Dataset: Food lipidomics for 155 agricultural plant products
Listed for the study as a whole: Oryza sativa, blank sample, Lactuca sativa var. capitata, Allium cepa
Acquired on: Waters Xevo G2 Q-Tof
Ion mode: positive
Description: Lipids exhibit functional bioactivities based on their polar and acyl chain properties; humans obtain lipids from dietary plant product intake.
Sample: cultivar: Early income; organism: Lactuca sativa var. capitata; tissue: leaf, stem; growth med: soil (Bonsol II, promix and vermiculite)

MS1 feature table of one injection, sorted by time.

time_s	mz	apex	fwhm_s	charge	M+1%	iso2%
127	660.471	3.8e2	5	-	-	-
127	445.127	3.0e2	2	-	-	-
127	179.070	9.4e2	5	-	-	-
127	312.360	6.0e2	4	-	-	-
127	144.981	3.8e2	3	-	-	-
127	175.149	3.7e2	2	-	-	-
128	700.467	4.1e2	5	-	-	-
129	495.300	6.8e2	3	-	-	-
129	335.293	4.0e2	5	-	-	-
129	621.430	3.5e2	3	-	-	-
129	588.361	1.2e3	6	-	-	-
129	184.073	9.6e2	4	-	-	-
129	629.263	5.5e2	3	-	-	-
129	1060.683	4.8e2	3	-	-	-
129	553.355	4.3e2	4	-	-	-
129	603.434	4.2e2	6	-	-	-
130	1131.754	3.9e2	3	-	-	-
130	628.248	3.7e2	4	-	-	-
130	658.408	3.1e2	5	-	-	-
130	517.283	3.0e2	7	-	-	-
131	615.412	4.1e2	7	-	-	-
131	838.527	3.9e2	7	-	-	-
131	151.095	3.5e2	5	-	-	-
132	633.422	9.5e2	9	-	-	-
132	617.401	3.6e2	4	-	-	-
132	522.362	3.5e2	4	-	-	-
133	391.286	4.1e2	4	-	-	-
134	599.400	9.8e2	8	-	-	-
135	617.421	1.2e3	6	-	-	-
135	603.427	6.4e2	7	-	-	-
135	430.388	6.0e2	3	-	-	-
135	149.929	5.6e2	9	-	-	-
135	170.126	5.4e2	12	-	-	-
135	181.124	3.2e2	6	-	-	-
136	302.238	6.8e2	5	-	-	-
136	281.248	5.0e2	6	-	-	-
136	171.139	4.9e2	5	-	-	-
136	361.293	3.6e2	5	-	-	-
136	616.397	3.5e2	4	-	-	-
137	629.472	1.1e3	6	-	-	-
137	393.242	1.0e3	6	-	-	-
137	391.276	3.7e2	6	-	-	-
137	155.104	3.6e2	7	-	-	-
139	720.481	1.1e3	5	-	-	-
139	630.467	8.5e2	4	-	-	-
139	300.286	4.4e2	16	-	-	-
139	629.451	1.2e3	7	-	-	-
140	529.389	1.6e3	2	-	-	-
140	703.467	5.2e2	4	-	-	-
140	691.433	4.7e2	3	-	-	-
140	547.399	4.5e2	4	-	-	-
140	383.319	3.2e2	4	-	-	-
140	800.508	1.6e3	4	-	-	-
140	629.459	1.5e3	4	-	-	-
140	648.474	5.8e2	5	-	-	-
140	678.433	1.3e3	4	-	-	-
142	660.430	8.3e2	8	-	-	-
142	661.432	5.8e2	4	-	-	-
142	149.022	4.1e2	6	-	-	-
142	702.474	1.4e3	11	-	-	-
142	581.398	5.8e2	6	-	-	-
143	270.281	6.7e2	5	-	-	-
143	702.486	5.8e2	6	-	-	-
143	580.398	5.4e2	6	-	-	-
143	149.928	4.8e2	11	-	-	-
143	690.507	4.3e2	18	1	38	-
144	219.168	4.9e2	11	-	-	-
144	271.269	4.0e2	9	-	-	-
144	828.532	3.0e2	7	-	-	-
145	680.486	1.3e3	3	-	-	-
145	623.404	6.7e2	3	-	-	-
145	169.127	3.1e2	4	-	-	-
146	391.289	3.5e2	4	-	-	-
147	688.476	3.1e2	16	-	-	-
148	336.326	7.5e2	6	-	-	-
148	790.530	5.4e2	9	-	-	-
148	355.342	5.2e2	7	-	-	-
148	712.490	3.6e2	4	-	-	-
149	696.476	9.7e2	6	1	60	24
150	624.424	3.9e2	5	-	-	-
150	659.473	3.9e2	12	-	-	-
150	509.355	3.4e2	11	-	-	-
151	617.417	1.3e3	8	-	-	-
151	604.442	1.1e3	8	-	-	-
151	601.342	1.0e3	9	-	-	-
151	167.110	7.2e2	6	-	-	-
151	714.510	5.1e2	19	-	-	-
151	791.517	4.6e2	8	-	-	-
152	654.433	1.4e3	4	1	36	-
152	825.553	7.5e2	8	-	-	-
152	547.404	7.0e2	12	-	-	-
152	602.333	4.8e2	8	-	-	-
152	283.202	3.6e2	8	-	-	-
152	679.459	3.5e2	8	-	-	-
153	167.104	1.1e3	8	-	-	-
153	678.475	9.1e2	8	-	-	-
153	815.517	8.7e2	6	-	-	-
153	758.460	7.0e2	4	-	-	-
153	271.282	3.6e2	9	-	-	-
154	371.098	1.4e3	5	1	12	17
154	636.418	1.2e3	8	-	-	-
154	581.397	8.1e2	6	1	61	-
154	637.434	5.5e2	6	-	-	-
154	645.417	5.3e2	9	-	-	-
154	586.435	5.2e2	9	-	-	-
154	659.466	4.4e2	11	1	67	-
154	840.561	3.8e2	8	-	-	-
154	584.332	3.4e2	8	-	-	-
154	391.290	3.4e2	6	-	-	-
155	618.420	1.3e3	6	-	-	-
155	798.484	1.2e3	4	-	-	-
155	358.297	9.7e2	5	-	-	-
155	830.550	9.4e2	7	-	-	-
155	619.434	5.7e2	5	-	-	-
155	841.554	5.7e2	4	-	-	-
155	309.298	4.6e2	4	-	-	-
156	1076.890	1.4e3	6	3	167	-
156	265.253	7.4e2	5	-	-	-
157	270.278	1.2e3	10	-	-	-
157	646.439	4.5e2	7	-	-	-
158	271.275	6.0e2	10	-	-	-
158	688.485	4.5e2	7	-	-	-
158	149.026	4.2e2	19	-	-	-
158	149.018	3.2e2	15	-	-	-
159	281.212	7.1e2	6	-	-	-
161	509.363	1.1e3	5	-	-	-
161	445.309	7.0e2	6	-	-	-
161	147.932	6.9e2	23	-	-	-
161	190.957	6.5e2	19	-	-	-
161	566.423	4.7e2	13	-	-	-
161	129.100	3.7e2	6	-	-	-
162	987.613	1.5e3	7	-	-	-
162	175.148	1.3e3	3	-	-	-
162	173.132	9.0e2	5	-	-	-
162	155.108	6.7e2	5	-	-	-
162	299.200	4.6e2	8	-	-	-
162	975.575	4.2e2	8	-	-	-
162	375.271	4.0e2	5	-	-	-
163	1072.902	1.4e3	4	-	-	-
163	970.616	1.1e3	8	-	-	-
163	586.427	8.0e2	9	-	-	-
163	209.157	5.7e2	7	-	-	-
163	645.420	5.4e2	4	-	-	-
163	734.486	3.8e2	7	-	-	-
163	968.604	3.2e2	7	-	-	-
164	629.466	5.1e2	14	-	-	-
165	713.473	3.4e2	7	-	-	-
166	328.322	7.7e2	17	-	-	-
168	286.302	1.5e3	4	-	-	-
168	567.575	1.2e3	3	-	-	-
169	421.295	9.0e2	8	-	-	-
170	420.783	1.2e3	10	-	-	-
170	170.125	7.0e2	6	-	-	-
170	428.797	6.1e2	7	-	-	-
170	419.777	5.0e2	8	2	70	-
171	193.157	1.4e3	5	-	-	-
171	211.168	1.1e3	4	-	-	-
171	175.149	1.0e3	4	-	-	-
171	444.375	7.9e2	5	-	-	-
171	520.350	6.9e2	11	-	-	-
171	173.133	4.6e2	4	-	-	-
171	191.144	3.8e2	5	-	-	-
172	520.358	1.0e3	5	-	-	-
172	432.787	9.7e2	4	-	-	-
172	190.960	8.6e2	13	-	-	-
172	601.276	4.2e2	9	-	-	-
172	601.583	3.7e2	7	-	-	-
172	602.341	3.6e2	6	-	-	-
172	840.553	3.1e2	7	-	-	-
173	441.793	1.1e3	7	-	-	-
173	184.074	8.0e2	5	-	-	-
173	568.418	6.4e2	7	-	-	-
173	221.159	5.2e2	6	-	-	-
173	712.493	4.9e2	6	-	-	-
173	630.458	3.7e2	7	-	-	-
173	389.260	3.0e2	8	-	-	-
174	311.309	6.7e2	8	-	-	-
174	421.769	5.5e2	4	-	-	-
174	342.765	4.4e2	6	-	-	-
174	342.265	3.6e2	4	-	-	-
175	412.776	1.3e3	7	2	74	-
175	850.579	1.2e3	8	-	-	-
175	1599.846	6.9e2	4	-	-	-
175	617.428	4.9e2	9	-	-	-
175	349.253	4.3e2	7	-	-	-
175	213.187	4.0e2	5	-	-	-
176	820.550	7.3e2	8	-	-	-
176	410.777	3.9e2	4	-	-	-
176	692.514	3.1e2	7	-	-	-
177	379.266	9.4e2	7	-	-	-
177	866.594	7.2e2	5	-	-	-
177	795.527	5.8e2	4	-	-	-
177	815.538	5.2e2	6	-	-	-
177	609.456	5.0e2	4	-	-	-
177	755.504	4.6e2	8	-	-	-
177	845.468	4.2e2	3	-	-	-
178	812.538	1.6e3	6	-	-	-
178	789.516	1.6e3	4	1	49	-
178	826.570	1.3e3	4	-	-	-
178	830.526	1.2e3	7	-	-	-
